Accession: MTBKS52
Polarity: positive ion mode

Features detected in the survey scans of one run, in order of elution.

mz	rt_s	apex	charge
406.312	953	2.1e1	-
470.442	953	2.0e1	-
714.426	953	1.6e1	-
564.508	954	7.9e1	-
588.511	954	5.9e1	-
600.503	954	4.5e1	-
607.557	954	4.3e1	-
413.247	954	4.1e1	-
338.335	954	3.2e1	-
506.434	954	3.1e1	-
558.468	954	2.6e1	-
718.659	954	2.2e1	-
142.994	954	2.2e1	-
283.254	954	2.0e1	-
419.295	954	1.6e1	-
594.557	954	8.4e1	-
608.577	954	7.9e1	-
634.584	954	7.6e1	-
649.601	954	3.0e1	-
520.464	954	2.9e1	-
550.500	955	6.9e1	-
588.520	955	6.1e1	-
540.514	955	5.6e1	-
518.435	955	3.0e1	-
586.489	955	2.7e1	-
504.417	955	1.9e1	-
514.506	955	1.7e1	-
606.556	955	7.5e1	-
576.507	955	6.9e1	-
141.963	955	5.2e1	-
782.522	955	5.0e1	-
603.523	955	3.6e1	-
637.602	955	3.4e1	-
539.498	955	2.8e1	-
569.545	955	2.8e1	-
482.445	955	2.6e1	-
507.253	955	1.6e1	-
674.609	956	4.7e1	-
666.629	956	3.6e1	-
532.442	956	3.1e1	-
215.117	956	1.9e1	-
728.659	956	1.7e1	-
821.449	956	1.5e1	-
574.485	956	5.6e1	-
498.471	956	3.6e1	-
642.567	956	3.2e1	-
563.504	956	2.9e1	-
659.577	956	2.8e1	-
647.589	956	2.5e1	-
645.581	956	2.5e1	-
492.428	956	2.5e1	-
470.442	956	2.0e1	-
129.995	956	1.4e1	-
441.288	957	8.0e1	-
523.329	957	5.6e1	-
536.487	957	5.5e1	-
676.627	957	4.6e1	-
522.466	957	4.6e1	-
551.501	957	4.4e1	-
712.631	957	1.8e1	-
927.166	957	1.7e1	-
138.981	957	1.7e1	-
101.510	957	1.7e1	-
604.542	957	8.1e1	-
568.538	957	6.8e1	-
589.505	957	3.3e1	-
783.512	957	3.1e1	-
494.438	957	2.9e1	-
229.137	957	2.2e1	-
521.444	957	2.0e1	-
680.685	957	1.6e1	-
101.515	957	1.4e1	-
618.552	958	6.8e1	-
638.602	958	4.7e1	-
141.988	958	3.7e1	-
647.598	958	2.8e1	-
684.601	958	2.0e1	-
554.532	958	6.8e1	-
610.578	958	5.9e1	-
577.526	958	4.4e1	-
676.618	958	4.2e1	-
508.464	958	4.1e1	-
637.594	958	3.3e1	-
549.484	958	2.6e1	-
612.609	958	2.3e1	-
547.470	958	2.3e1	-
509.452	958	1.9e1	-
648.594	959	5.9e1	-
581.547	959	4.8e1	-
651.605	959	3.0e1	-
633.565	959	2.9e1	-
158.962	959	2.5e1	-
674.598	959	4.7e1	-
633.376	959	3.7e1	-
558.461	959	2.7e1	-
484.454	959	2.2e1	-
398.281	959	1.9e1	-
674.370	959	1.7e1	-
228.191	960	5.3e1	-
660.392	960	5.1e1	-
